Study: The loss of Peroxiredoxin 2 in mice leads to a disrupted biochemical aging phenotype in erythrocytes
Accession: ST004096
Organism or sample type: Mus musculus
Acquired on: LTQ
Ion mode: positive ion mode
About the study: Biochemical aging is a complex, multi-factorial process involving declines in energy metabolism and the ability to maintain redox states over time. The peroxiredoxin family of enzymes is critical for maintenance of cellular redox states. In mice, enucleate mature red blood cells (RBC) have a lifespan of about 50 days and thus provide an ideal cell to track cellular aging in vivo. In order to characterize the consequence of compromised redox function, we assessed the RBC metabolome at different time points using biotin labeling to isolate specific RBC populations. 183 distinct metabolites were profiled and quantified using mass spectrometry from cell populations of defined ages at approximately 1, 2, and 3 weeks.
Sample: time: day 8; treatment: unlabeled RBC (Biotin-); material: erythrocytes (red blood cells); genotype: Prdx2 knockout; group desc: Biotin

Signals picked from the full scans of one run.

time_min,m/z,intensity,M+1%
5.17,117.2,1.2e4,-
5.17,661.3,1.2e4,-
5.18,368.3,7.2e4,-
5.18,317.2,5.0e4,-
5.18,769.1,3.7e4,-
5.18,405.9,2.6e4,-
5.18,860.2,1.9e4,-
5.18,732.5,1.7e4,-
5.18,733.5,1.6e4,-
5.18,659.6,1.4e4,-
5.19,472.2,7.3e4,-
5.19,477.3,5.2e4,-
5.19,771.6,2.7e4,-
5.19,561.9,1.5e4,-
5.19,888.7,1.3e4,-
5.19,209.1,4.7e4,-
5.19,739.9,3.5e4,-
5.19,133.1,2.7e4,-
5.19,715.4,2.2e4,-
5.19,762.0,2.1e4,-
5.19,310.3,2.1e4,-
5.19,774.8,2.1e4,-
5.19,535.6,1.7e4,-
5.19,594.3,1.3e4,-
5.19,704.7,1.2e4,-
5.20,764.0,6.9e4,47
5.20,340.2,6.8e4,-
5.20,382.2,6.1e4,-
5.20,463.4,5.9e4,-
5.20,321.2,5.7e4,-
5.20,342.0,5.3e4,-
5.20,213.2,5.2e4,-
5.20,465.8,5.1e4,-
5.20,455.9,4.5e4,-
5.20,489.4,3.9e4,-
5.20,439.2,3.9e4,-
5.20,490.5,3.7e4,-
5.20,458.1,3.6e4,-
5.20,739.3,3.4e4,-
5.20,754.4,2.9e4,-
5.20,667.2,2.5e4,-
5.20,721.1,2.5e4,-
5.20,601.4,2.4e4,-
5.20,452.3,2.0e4,-
5.20,526.1,2.0e4,-
5.20,782.4,2.0e4,-
5.20,749.3,1.9e4,-
5.20,738.4,1.9e4,-
5.20,144.1,1.7e4,-
5.20,162.1,1.6e4,-
5.21,376.4,7.2e4,-
5.21,777.5,5.5e4,-
5.21,245.2,4.1e4,-
5.21,910.4,3.7e4,-
5.21,363.4,3.5e4,-
5.21,763.0,3.0e4,-
5.21,282.1,3.0e4,-
5.21,315.3,2.8e4,-
5.21,855.0,1.8e4,-
5.21,772.6,1.6e4,-
5.21,663.9,1.4e4,-
5.21,786.4,1.3e4,-
5.21,768.1,3.9e4,-
5.21,215.2,2.8e4,-
5.21,523.9,2.6e4,-
5.21,644.3,2.2e4,-
5.21,904.5,1.6e4,-
5.21,119.0,1.4e4,-
5.21,586.6,1.2e4,-
5.22,276.0,4.7e4,-
5.22,235.2,4.5e4,-
5.22,320.1,3.7e4,-
5.22,473.3,2.1e4,-
5.22,350.2,2.0e4,-
5.23,366.3,6.3e4,-
5.23,129.1,4.6e4,-
5.23,544.3,2.8e4,-
5.23,329.0,2.5e4,-
5.23,635.4,2.3e4,-
5.23,674.2,2.1e4,-
5.23,679.5,2.1e4,-
5.23,405.2,2.1e4,-
5.23,827.0,1.8e4,-
5.23,791.2,1.6e4,-
5.23,668.6,1.4e4,-
5.23,145.2,1.3e4,-
5.23,511.3,1.2e4,-
5.23,971.2,3.6e4,-
5.23,369.3,3.2e4,-
5.23,187.1,2.9e4,-
5.23,550.9,2.2e4,46
5.23,237.2,2.1e4,-
5.23,462.4,1.8e4,-
5.23,760.4,1.6e4,-
5.23,686.1,1.6e4,-
5.23,623.8,1.2e4,-
5.24,835.3,7.0e4,-
5.24,259.3,4.4e4,-
5.24,298.2,3.2e4,-
5.24,363.1,2.9e4,-
5.24,358.1,2.9e4,-
5.24,509.4,2.3e4,-
5.24,708.9,2.1e4,-
5.24,480.8,1.6e4,-
5.24,141.2,1.4e4,-
5.24,493.3,1.4e4,-
5.24,297.2,6.1e4,-
5.24,243.2,5.9e4,-
5.24,408.0,3.8e4,-
5.24,774.5,3.2e4,-
5.24,240.1,2.5e4,-
5.24,548.3,2.4e4,-
5.24,496.2,2.0e4,-
5.24,470.0,2.0e4,-
5.24,572.2,1.9e4,-
5.24,581.8,1.5e4,-
5.24,132.2,1.4e4,-
5.24,723.6,1.2e4,-
5.25,310.2,4.0e4,-
5.25,803.7,3.3e4,-
5.25,589.9,2.8e4,-
5.25,485.4,2.3e4,-
5.25,554.6,1.2e4,-
5.26,436.6,7.4e4,-
5.26,438.3,6.1e4,-
5.26,295.1,3.3e4,-
5.26,880.1,2.1e4,-
5.26,690.5,1.4e4,-
5.26,636.3,1.4e4,-
5.26,471.0,1.2e4,-
5.26,813.5,1.1e4,-
5.27,276.0,4.7e4,-
5.27,272.1,3.5e4,-
5.27,312.2,2.4e4,-
5.27,738.8,1.9e4,-
5.27,597.5,1.8e4,-
5.27,556.4,1.8e4,-
5.27,702.3,1.6e4,-
5.27,458.5,1.5e4,-
5.27,436.9,7.1e4,-
5.27,747.9,6.2e4,28
5.27,826.6,5.2e4,-
5.27,745.9,4.6e4,-
5.27,390.4,3.4e4,-
5.27,672.1,3.3e4,-
5.27,851.7,3.2e4,-
5.27,716.8,3.0e4,-
5.27,509.1,2.3e4,-
5.27,729.5,1.9e4,-
5.27,514.3,1.9e4,-
5.27,846.0,1.8e4,-
5.27,676.1,1.8e4,-
5.27,675.2,1.7e4,-
5.27,568.2,1.3e4,-
5.27,557.6,1.3e4,-
5.28,433.4,7.1e4,-
5.28,700.2,6.7e4,-
5.28,829.7,6.4e4,69
5.28,750.9,5.5e4,-
5.28,748.4,5.5e4,-
5.28,828.6,5.2e4,-
5.28,336.4,5.0e4,-
5.28,286.1,4.3e4,-
5.28,648.3,3.4e4,-
5.28,328.3,3.4e4,-
5.28,479.9,3.1e4,-
5.28,719.9,3.0e4,-
5.28,451.1,3.0e4,-
5.28,552.5,2.6e4,-
5.28,727.7,2.1e4,-
5.28,669.3,1.9e4,-
5.29,746.9,3.9e4,-
5.29,591.4,3.2e4,-
5.29,405.6,2.5e4,-
5.29,837.9,2.5e4,-
5.29,744.4,2.3e4,-
5.29,738.4,2.1e4,-
5.29,721.9,1.9e4,-
5.29,596.4,1.6e4,-
5.29,137.1,1.4e4,-
5.29,836.0,6.1e4,-
5.29,830.5,5.6e4,-
5.29,722.8,5.4e4,47
5.29,410.3,5.0e4,-
5.29,887.1,3.4e4,-
5.29,228.2,3.1e4,-
5.29,519.3,2.9e4,-
5.29,547.8,2.8e4,-
5.29,296.1,2.7e4,-
5.29,104.2,2.6e4,-
5.29,881.9,2.2e4,-
5.29,249.2,2.2e4,-
5.29,873.9,2.1e4,-
5.29,577.6,2.1e4,-
5.29,540.1,2.0e4,-
5.29,684.5,1.5e4,-
5.29,761.3,1.4e4,-
5.30,437.4,4.8e4,-
5.30,713.5,4.1e4,-
5.30,790.5,3.9e4,-
5.30,334.2,3.7e4,-
5.30,688.9,2.5e4,-
5.30,824.3,2.2e4,-
5.30,880.8,2.0e4,-
5.30,650.4,1.9e4,-
5.30,716.7,1.7e4,-
5.30,619.2,1.7e4,-
5.30,695.0,1.5e4,-
5.30,834.5,7.4e4,-
5.30,227.2,5.6e4,-
5.30,768.6,4.5e4,41
5.30,432.6,4.0e4,-
5.30,459.3,3.4e4,-
5.30,795.5,3.0e4,-
5.30,521.9,2.4e4,-
5.30,623.3,2.2e4,-
5.30,797.7,2.1e4,-
5.30,506.1,1.9e4,-
5.30,843.3,1.8e4,-
5.30,770.4,1.6e4,-
5.30,148.2,1.6e4,-
5.30,473.4,1.5e4,-
5.30,704.8,1.4e4,-
5.30,643.1,1.4e4,-
5.31,257.1,6.7e4,-
5.31,305.4,5.6e4,-
5.31,311.3,3.8e4,-
5.31,476.2,3.3e4,-
5.31,701.3,3.2e4,-
5.31,453.3,2.9e4,-
5.31,796.8,2.5e4,-
5.31,605.7,2.2e4,-
5.31,739.8,1.9e4,-
5.31,798.7,1.8e4,-
5.31,618.3,1.7e4,-
5.31,849.6,1.7e4,-
5.31,531.4,1.1e4,-
5.32,291.2,6.7e4,-
5.32,729.9,3.3e4,-
5.32,178.2,2.6e4,-
5.32,875.3,2.6e4,-
5.32,551.3,2.4e4,-
5.32,694.1,2.4e4,-
5.32,833.1,2.3e4,-
5.32,794.8,2.1e4,-
5.32,616.2,1.9e4,-
5.32,888.1,1.9e4,-
5.32,143.1,1.8e4,-
5.32,765.0,1.8e4,-
5.32,712.7,1.5e4,-
5.33,244.1,5.3e4,-
5.33,727.3,4.7e4,53
5.33,203.1,4.7e4,-
5.33,383.3,4.1e4,-
5.33,769.4,3.6e4,-
5.33,256.2,2.5e4,-
5.33,535.7,2.1e4,-
5.33,194.2,1.9e4,-
5.33,635.5,1.8e4,-
5.33,666.7,1.8e4,-
5.33,649.1,1.7e4,-
5.33,741.4,1.6e4,-
5.33,659.8,1.5e4,-
5.33,710.9,1.5e4,-
5.33,761.7,1.2e4,-
5.33,778.4,7.2e4,55
5.33,464.1,5.4e4,-
5.33,728.7,3.6e4,-
5.33,372.2,3.1e4,-
5.33,294.2,2.6e4,-
5.33,505.3,2.3e4,-
5.33,563.2,2.1e4,-
5.33,641.7,1.9e4,-
5.33,871.9,1.6e4,-
5.33,886.2,1.6e4,-
5.33,534.4,1.5e4,-
5.34,523.7,4.8e4,-
5.34,172.3,4.6e4,-
5.34,510.2,3.5e4,-
5.34,390.2,3.3e4,-
5.34,367.2,3.2e4,-
5.34,465.3,2.7e4,-
5.34,730.8,2.5e4,-
5.34,448.2,2.4e4,-
5.34,511.4,2.0e4,-
5.34,233.2,1.9e4,-
5.34,351.5,1.8e4,-
5.34,507.5,1.5e4,-
5.35,400.1,6.6e4,-
5.35,124.1,4.8e4,-
5.35,292.1,4.3e4,-
5.35,293.2,3.7e4,-
5.35,834.0,3.1e4,-
5.35,432.3,2.7e4,-
5.35,475.5,2.6e4,-
5.35,242.2,2.3e4,-
5.35,487.4,2.2e4,-
5.35,722.1,1.9e4,-
5.35,586.2,1.7e4,-
5.35,513.2,1.2e4,-
5.35,266.3,1.2e4,-
5.35,273.2,5.9e4,-
5.35,295.2,5.5e4,-
5.35,811.5,3.8e4,-
5.35,468.0,3.4e4,-
5.35,405.3,3.0e4,-
5.35,662.5,2.8e4,-
5.35,500.1,2.3e4,-
5.35,791.5,2.0e4,-
5.35,691.8,1.8e4,-
5.36,401.3,6.0e4,-
5.36,646.3,4.1e4,-
5.36,456.1,4.1e4,-
5.36,336.1,3.7e4,-
5.36,386.2,3.6e4,-
5.36,461.3,3.3e4,-
5.36,373.3,3.2e4,-
5.36,349.2,3.1e4,-
5.36,225.2,2.6e4,-
5.36,679.0,2.6e4,-
5.36,537.4,2.5e4,-
5.36,624.3,2.3e4,-
5.36,538.3,1.7e4,-
5.36,569.8,1.5e4,-
5.36,497.5,1.5e4,-
5.37,385.3,6.7e4,-
5.37,788.5,5.6e4,-
5.37,387.3,3.7e4,-
5.37,402.2,3.5e4,-
5.37,689.5,3.1e4,-
5.37,650.6,3.0e4,-
5.37,289.2,2.9e4,-
5.37,780.3,2.3e4,-
5.37,859.3,2.2e4,-
5.37,715.2,2.0e4,-
5.37,638.6,1.5e4,-
5.37,583.3,1.4e4,-
5.37,807.5,6.4e4,-
5.37,840.4,5.8e4,-
5.37,826.5,4.8e4,-
5.37,288.1,4.6e4,-
5.37,303.3,4.6e4,-
5.37,525.5,3.7e4,-
5.37,309.2,3.7e4,-
5.37,475.9,3.2e4,-
5.37,820.3,3.2e4,67
5.37,822.6,3.1e4,-
5.37,753.5,2.9e4,-
5.37,817.7,2.0e4,-
5.37,773.8,1.8e4,-
5.37,699.9,1.7e4,-
5.38,300.1,7.1e4,-
5.38,410.2,5.7e4,-
5.38,521.3,4.6e4,-
5.38,287.1,3.5e4,-
5.38,490.2,3.3e4,-
5.38,662.9,3.3e4,-
5.38,506.2,2.3e4,-
5.38,853.8,2.2e4,-
5.38,729.4,2.1e4,-
5.38,577.3,1.9e4,-
5.38,619.6,1.8e4,-
5.38,115.1,1.7e4,-
5.38,761.4,1.5e4,-
5.38,515.2,1.5e4,-
5.38,656.7,1.5e4,-
5.38,872.6,1.3e4,-
5.39,390.4,6.2e4,-
5.39,455.0,4.9e4,-
5.39,168.1,4.7e4,-
5.39,258.1,4.4e4,-
5.39,407.1,3.8e4,-
5.39,241.2,3.5e4,-
5.39,713.0,3.3e4,-
5.39,532.4,3.3e4,-
5.39,159.2,2.9e4,-
5.39,777.5,2.6e4,-
5.39,557.4,1.6e4,-
5.40,431.4,6.9e4,-
5.40,809.6,6.7e4,-
5.40,489.4,5.7e4,-
5.40,264.2,5.4e4,-
5.40,826.0,5.3e4,-
5.40,488.5,5.1e4,-
5.40,299.3,4.4e4,-
5.40,491.2,3.7e4,-
5.40,432.4,3.7e4,-
5.40,702.3,3.6e4,-
5.40,351.2,3.1e4,-
5.40,808.3,3.0e4,-
5.40,269.3,2.9e4,-
5.40,485.3,2.9e4,-
5.40,621.6,2.8e4,-
5.40,508.4,2.6e4,-
5.40,281.2,2.6e4,-
5.40,620.5,2.2e4,-
5.40,841.7,2.1e4,-
5.40,529.4,2.0e4,-
5.40,797.3,1.9e4,-
5.40,771.5,1.7e4,-
